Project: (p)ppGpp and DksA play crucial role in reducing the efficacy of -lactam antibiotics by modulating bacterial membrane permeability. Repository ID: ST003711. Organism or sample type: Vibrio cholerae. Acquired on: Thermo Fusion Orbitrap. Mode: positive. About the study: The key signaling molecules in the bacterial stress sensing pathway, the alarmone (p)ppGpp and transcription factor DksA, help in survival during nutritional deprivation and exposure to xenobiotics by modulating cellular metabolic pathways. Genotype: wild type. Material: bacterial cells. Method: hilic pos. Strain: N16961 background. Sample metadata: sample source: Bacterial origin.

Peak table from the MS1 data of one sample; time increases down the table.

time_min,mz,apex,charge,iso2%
6.63,332.8108,3.7e4,-,-
6.63,422.7172,2.5e4,-,-
6.63,164.1282,2.3e4,-,-
6.63,389.2396,2.2e4,-,-
6.63,386.7589,1.9e4,-,-
6.63,424.7149,1.9e4,-,-
6.63,316.8369,1.5e4,-,-
6.63,352.8135,1.3e4,-,-
6.63,404.8790,6.7e3,-,-
6.66,214.8499,5.7e4,-,-
6.66,368.7874,3.5e4,-,-
6.66,406.7433,3.1e4,-,-
6.66,180.9040,2.9e4,-,-
6.66,107.0704,1.8e4,-,-
6.66,390.7693,1.8e4,-,-
6.66,480.6759,1.1e4,-,-
6.66,496.6498,1.1e4,-,-
6.66,334.8088,9.8e3,-,-
6.66,110.0601,7.2e3,-,-
6.66,184.1808,6.9e3,-,-
6.69,273.2425,2.7e4,-,-
6.69,306.7872,2.4e4,-,-
6.69,322.7611,1.8e4,-,-
6.69,370.7850,1.7e4,-,-
6.69,400.9413,1.6e4,-,-
6.69,260.0530,1.3e4,-,-
6.69,275.8475,1.1e4,-,-
6.69,153.1274,9.6e3,-,-
6.69,108.0809,8.0e3,-,-
6.69,290.7798,7.4e3,-,-
6.69,170.1288,7.0e3,-,-
6.69,120.0808,6.6e3,-,-
6.69,388.3422,6.0e3,-,-
6.72,527.1585,7.6e4,1,-
6.72,679.0652,6.2e4,1,-
6.72,487.1659,6.0e4,-,-
6.72,325.1131,4.9e4,-,-
6.72,127.1231,4.0e4,-,-
6.72,617.0648,3.9e4,-,-
6.72,131.1363,3.8e4,-,-
6.72,505.1762,3.5e4,-,-
6.72,663.0911,3.1e4,-,-
6.72,131.1338,3.1e4,-,-
6.72,136.0216,2.8e4,-,-
6.72,198.8760,2.6e4,-,-
6.72,199.1692,2.0e4,-,-
6.72,601.0910,1.9e4,-,-
6.72,277.2652,1.9e4,-,-
6.72,202.1550,1.9e4,-,-
6.72,376.2595,1.8e4,-,-
6.72,129.1387,1.7e4,-,-
6.72,217.1071,1.6e4,-,-
6.72,254.8365,1.5e4,-,-
6.72,158.0965,1.4e4,-,-
6.72,215.1254,1.2e4,-,-
6.72,814.9976,1.2e4,-,-
6.72,276.1555,1.0e4,-,-
6.72,438.8972,9.3e3,-,-
6.72,195.1229,8.8e3,-,-
6.72,96.0445,8.2e3,-,-
6.72,263.2492,8.0e3,-,-
6.72,81.0700,7.8e3,-,-
6.72,337.3143,7.7e3,-,-
6.72,145.0972,7.0e3,-,-
6.72,256.2635,6.6e3,-,-
6.72,552.8482,6.2e3,-,-
6.72,256.8338,6.1e3,-,-
6.74,279.1591,7.2e4,-,-
6.74,153.0999,6.8e4,-,-
6.74,293.2879,4.0e4,-,-
6.74,630.1687,3.4e4,-,-
6.74,72.0445,2.9e4,-,-
6.74,81.0530,2.7e4,-,-
6.74,234.8339,2.6e4,-,-
6.74,375.2239,2.2e4,-,-
6.74,324.7584,1.8e4,-,-
6.74,115.0885,1.8e4,-,-
6.74,168.1495,1.7e4,-,-
6.74,174.1601,1.5e4,-,-
6.74,348.7379,1.3e4,-,-
6.74,116.0529,1.1e4,-,-
6.74,434.6497,1.1e4,-,-
6.74,293.1748,1.1e4,-,-
6.74,199.0012,1.1e4,-,-
6.74,136.1050,1.0e4,-,-
6.74,123.0918,9.2e3,-,-
6.74,112.1122,9.1e3,-,-
6.74,241.0312,8.7e3,-,-
6.74,460.6733,8.4e3,-,-
6.74,320.2878,8.3e3,-,-
6.74,252.9721,7.9e3,-,-
6.74,286.2378,6.7e3,-,-
6.77,103.0755,5.6e4,-,-
6.77,235.1540,3.3e4,-,-
6.77,131.0991,3.1e4,-,-
6.77,344.7431,3.0e4,-,-
6.77,360.7170,3.0e4,-,-
6.77,362.7144,2.1e4,-,-
6.77,310.7639,2.1e4,-,-
6.77,408.7409,2.1e4,-,-
6.77,272.8079,2.0e4,-,-
6.77,454.8711,1.6e4,-,-
6.77,482.6734,1.5e4,-,-
6.77,420.6730,1.3e4,-,-
6.77,98.9189,1.1e4,-,-
6.77,276.2534,1.1e4,-,-
6.77,282.2217,1.0e4,-,-
6.77,248.8285,8.9e3,-,-
6.77,306.3003,8.3e3,-,-
6.77,259.8737,8.3e3,-,-
6.77,422.6705,8.2e3,-,-
6.77,386.7406,8.2e3,-,-
6.77,126.0663,7.1e3,-,-
6.77,326.7561,7.0e3,-,-
6.77,402.7019,6.9e3,-,-
6.77,556.6059,6.7e3,-,-
6.77,307.1906,6.5e3,-,-
6.77,508.0032,6.3e3,-,-
6.80,286.7844,4.9e4,-,-
6.80,270.8105,4.5e4,-,-
6.80,296.3061,4.1e4,-,-
6.80,148.6567,3.4e4,-,-
6.80,288.7820,2.7e4,-,-
6.80,346.7404,2.6e4,-,-
6.80,289.2738,2.4e4,-,-
6.80,169.1336,1.6e4,-,-
6.80,213.2074,1.6e4,-,-
6.80,328.7691,1.4e4,-,-
6.80,330.7664,1.3e4,-,-
6.80,98.0714,1.3e4,-,-
6.80,418.6757,1.2e4,-,-
6.80,290.8132,1.2e4,-,-
6.80,252.1806,1.1e4,-,-
6.80,320.7168,1.1e4,-,-
6.80,199.0391,9.0e3,-,-
6.80,200.1839,8.8e3,-,-
6.80,294.7900,8.3e3,-,-
6.80,289.2375,8.3e3,-,-
6.80,444.6993,7.7e3,-,-
6.80,116.0819,7.6e3,-,-
6.80,101.0962,7.6e3,-,-
6.80,464.7021,7.5e3,-,-
6.80,537.1663,7.3e3,-,-
6.80,75.0999,7.2e3,-,-
6.80,382.7171,6.6e3,-,-
6.80,248.1857,6.3e3,-,-
6.80,134.0812,6.2e3,-,-
6.83,308.7665,2.5e4,-,-
6.83,308.7844,1.7e4,-,-
6.83,384.6964,1.7e4,-,-
6.83,260.7609,1.5e4,-,-
6.83,246.7841,1.1e4,-,-
6.83,300.7534,1.0e4,-,-
6.83,89.0598,1.0e4,-,-
6.83,520.6294,1.0e4,-,-
6.83,364.7120,9.2e3,-,-
6.83,218.8599,8.7e3,-,-
6.83,327.0082,8.7e3,-,-
6.83,142.0350,7.5e3,-,-
6.86,275.0462,3.5e4,-,-
6.86,146.1652,2.7e4,-,-
6.86,215.1754,2.2e4,-,-
6.86,313.0022,1.8e4,-,-
6.86,233.1496,1.8e4,-,-
6.86,226.8208,1.4e4,-,-
6.86,292.7927,1.4e4,-,-
6.86,189.0693,1.3e4,-,-
6.86,336.6907,1.3e4,-,-
6.86,244.7870,1.0e4,-,-
6.86,144.0478,9.3e3,-,-
6.86,322.7141,7.8e3,-,-
6.86,404.6989,7.7e3,-,-
6.86,142.0863,7.4e3,-,-
6.86,136.0757,7.4e3,-,-
6.86,164.0819,7.1e3,-,-
6.89,279.2723,4.4e4,-,-
6.89,216.2264,1.8e4,-,-
6.89,192.0689,1.3e4,-,-
6.89,264.2533,1.2e4,-,-
6.89,141.1638,1.0e4,-,-
6.89,172.1526,8.6e3,-,-
6.89,114.0663,8.6e3,-,-
6.89,140.1151,7.4e3,-,-
6.89,226.1802,6.5e3,-,-
6.89,99.1170,6.3e3,-,-
6.92,229.0586,6.8e4,-,-
6.92,689.2112,5.8e4,-,-
6.92,267.0144,4.0e4,-,-
6.92,779.1177,3.8e4,-,-
6.92,129.1023,3.5e4,-,-
6.92,649.2187,2.7e4,-,-
6.92,96.9219,2.2e4,-,-
6.92,213.0846,1.8e4,-,-
6.92,247.2268,1.5e4,-,-
6.92,173.0921,1.3e4,-,-
6.92,292.2201,9.7e3,-,-
6.92,221.1384,7.5e3,-,-
6.92,176.0932,7.0e3,-,-
6.92,155.1431,6.5e3,-,-
6.92,284.2949,6.3e3,-,-
6.95,464.1432,2.7e4,-,-
6.95,251.0405,2.4e4,-,-
6.95,89.1075,1.9e4,-,-
6.95,131.0816,1.8e4,-,-
6.95,297.2399,1.6e4,-,-
6.95,104.9924,1.3e4,-,-
6.95,304.9702,1.3e4,-,-
6.95,115.0754,1.2e4,-,-
6.95,75.0554,9.4e3,-,-
6.95,125.1074,9.2e3,-,-
6.95,283.2244,8.5e3,-,-
6.95,125.0710,8.4e3,-,-
6.95,152.8883,8.2e3,-,-
6.95,111.1169,7.5e3,-,-
6.98,144.9275,2.5e4,-,-
6.98,262.7581,1.8e4,-,-
6.98,228.8180,1.0e4,-,-
6.98,436.6471,9.5e3,-,-
6.98,408.7228,7.9e3,-,-
6.98,170.8543,7.8e3,-,-
7.01,186.8283,1.4e4,-,-
7.01,364.7329,1.1e4,-,-
7.01,205.0859,1.0e4,-,-
7.01,250.8653,9.9e3,-,-
7.01,188.8253,9.3e3,-,-
7.01,236.8316,8.7e3,-,-
7.01,366.7305,8.6e3,-,-
7.01,452.3220,6.8e3,-,-
7.04,324.7404,4.9e4,-,-
7.04,216.8678,3.7e4,-,-
7.04,242.7948,3.5e4,-,-
7.04,326.7379,3.4e4,-,-
7.04,290.8004,2.7e4,-,-
7.04,244.7920,2.2e4,-,-
7.04,372.7461,2.0e4,-,-
7.07,306.7743,9.3e4,-,-
7.07,476.7441,8.7e4,-,-
7.07,388.7200,6.5e4,-,-
7.07,350.7641,6.3e4,-,-
7.07,638.7008,6.2e4,-,-
7.07,168.8622,5.4e4,-,-
7.07,450.7204,5.3e4,-,-
7.07,378.7860,5.1e4,-,-
7.07,308.7720,5.1e4,-,-
7.07,252.8055,4.9e4,-,-
7.07,390.7178,4.3e4,-,-
7.07,612.6767,4.3e4,-,-
7.07,352.7618,4.0e4,-,-
7.07,452.7181,3.8e4,-,-
7.07,576.7006,3.6e4,-,-
7.07,338.8319,3.6e4,-,-
7.07,550.6765,3.5e4,-,-
7.07,478.7420,3.4e4,-,-
7.07,712.6333,2.3e4,-,-
7.07,588.6509,2.2e4,-,-
7.07,514.7186,1.8e4,-,-
7.07,586.6535,1.7e4,-,-
7.07,196.9523,1.5e4,-,-
7.07,445.1201,1.4e4,-,-
7.10,414.7439,7.4e4,-,-
7.10,370.7539,4.9e4,-,-
7.10,278.8297,4.8e4,-,-
7.10,234.9607,3.7e4,-,-
7.10,772.6540,3.7e4,-,-
7.10,448.7414,3.3e4,-,-
7.10,810.6099,3.3e4,-,-
7.10,450.7390,3.0e4,-,-
7.10,416.7418,2.7e4,-,-
7.10,176.9042,2.5e4,-,-
7.10,514.7001,2.2e4,-,-
7.10,438.7884,2.2e4,-,-
7.10,648.6537,2.1e4,-,-
7.10,372.7522,1.9e4,-,-
7.10,317.1150,1.7e4,-,-
7.13,570.7628,9.2e4,-,-
7.13,488.8358,9.0e4,-,-
7.13,336.8715,8.7e4,-,-
7.13,294.8799,8.5e4,-,-
7.13,376.8256,8.5e4,-,-
7.13,376.8067,8.3e4,-,-
7.13,406.8267,8.0e4,-,-
7.13,446.7617,7.7e4,-,-
7.13,634.7610,7.7e4,-,-
7.13,278.8661,7.5e4,-,-
7.13,608.7185,7.4e4,-,-
7.13,322.8748,7.1e4,-,-
7.13,194.9047,6.9e4,-,-
7.13,350.7826,6.7e4,-,-
7.13,268.8367,6.0e4,-,-
7.13,474.8023,5.9e4,-,-
7.13,672.6980,5.8e4,-,-
7.13,360.8121,5.7e4,-,-
7.13,572.7419,5.6e4,-,-
7.13,408.8060,5.5e4,-,-
7.13,408.8244,5.5e4,-,-
7.13,770.6749,5.5e4,-,-
7.13,414.7624,5.4e4,-,-
7.13,654.7427,5.2e4,-,-
7.13,210.8727,5.1e4,-,-
7.13,610.7169,5.1e4,-,-
7.13,434.8300,5.0e4,-,-
7.13,448.7594,4.8e4,-,-
7.13,136.5155,4.8e4,-,-
7.13,572.7607,4.7e4,-,-
7.13,510.7416,4.7e4,-,-
7.13,137.3670,4.7e4,-,-
7.13,458.7893,4.3e4,-,-
7.13,483.0757,4.0e4,-,-
7.13,610.8512,3.9e4,-,-
7.13,674.6964,3.7e4,-,-
7.13,506.7832,3.7e4,-,-
7.13,616.7875,3.6e4,-,-
7.13,616.7678,3.6e4,-,-
7.13,808.6306,3.6e4,-,-
7.13,636.7397,3.6e4,-,-
7.13,656.7225,3.3e4,-,-
7.13,116.8910,3.2e4,-,-
7.13,312.8452,2.9e4,-,-
7.13,456.8303,2.7e4,-,-
7.13,312.8268,2.6e4,-,-
7.13,316.8032,2.6e4,-,-
7.13,312.8083,2.5e4,-,-
7.13,556.7664,2.4e4,-,-
7.13,574.7400,2.3e4,-,-
7.13,338.8510,2.2e4,-,-
7.13,414.2154,2.1e4,-,-
7.13,98.9260,2.0e4,-,-
7.13,170.8592,1.9e4,-,-
7.13,176.2521,1.8e4,-,-
7.13,139.9148,1.5e4,-,-
7.13,550.6955,1.5e4,-,-
7.13,270.8346,1.3e4,-,-
7.16,512.8742,9.2e4,-,-
7.16,336.8526,7.9e4,-,-
7.16,79.9898,7.8e4,-,-
7.16,634.7426,7.6e4,-,-
7.16,234.8400,7.5e4,-,-
7.16,534.8045,6.9e4,-,-
7.16,534.7862,6.4e4,-,-
7.16,672.7169,5.7e4,-,-
7.16,430.7942,5.1e4,-,-
7.16,454.8325,4.7e4,-,-
7.16,289.1412,3.8e4,-,-
7.16,400.8814,3.2e4,-,-
7.16,552.8097,3.0e4,-,-
7.16,294.9294,2.9e4,-,-
7.16,708.6752,2.8e4,-,-
7.16,612.6959,2.4e4,-,-
7.16,536.7839,2.4e4,-,-
7.16,470.8640,2.3e4,-,-
7.16,136.9231,2.1e4,-,-
7.16,140.9176,1.6e4,-,-
7.16,201.0888,1.6e4,-,-
7.16,357.2402,1.5e4,-,-
7.16,273.1098,1.2e4,-,-
7.18,356.8555,9.3e4,-,-
7.18,329.1726,2.0e4,-,-
7.21,169.0374,4.2e4,-,-
7.24,188.9537,7.9e4,-,-
7.27,142.9481,9.4e4,-,-
7.27,422.8850,7.9e4,-,-
7.30,810.9184,9.2e4,-,-
7.30,668.8943,8.3e4,-,-
7.30,492.9424,8.2e4,-,-
7.30,510.9378,7.7e4,-,-
7.30,82.9450,6.0e4,-,-
7.30,570.9171,6.0e4,-,-
7.30,162.9510,4.9e4,-,-
7.30,548.9146,4.5e4,-,-
7.30,384.9082,3.7e4,-,-
7.33,742.9674,9.3e4,-,-
7.33,801.9317,9.1e4,-,-
7.33,738.9167,8.9e4,-,-
7.33,246.9331,8.8e4,-,-
7.33,842.9350,8.7e4,-,-
7.33,502.9402,8.4e4,-,-
7.33,931.9437,8.4e4,-,-
7.33,186.9633,8.2e4,-,-
7.33,727.4383,8.2e4,2,-
7.33,861.9213,8.2e4,-,-
7.33,902.9230,7.9e4,-,-
7.33,712.9207,7.5e4,-,-
7.33,104.9789,7.3e4,-,-
7.33,768.4400,7.0e4,-,-
7.33,602.9225,6.8e4,-,-
7.33,482.9428,6.6e4,-,-
7.33,637.9257,6.6e4,-,-
7.33,328.9361,5.5e4,-,-
7.33,788.9367,5.4e4,-,-
7.33,630.9178,5.4e4,-,-
7.33,318.9365,5.2e4,-,-
7.33,608.9357,4.8e4,-,-
7.33,400.9398,4.8e4,-,-
7.33,410.9395,3.8e4,-,-
7.36,797.4602,9.4e4,-,-
7.36,269.0527,9.2e4,-,-
7.36,410.9569,9.2e4,-,-
7.36,602.4852,8.6e4,-,-
7.36,686.4365,8.3e4,-,-
7.36,543.9417,8.2e4,-,-
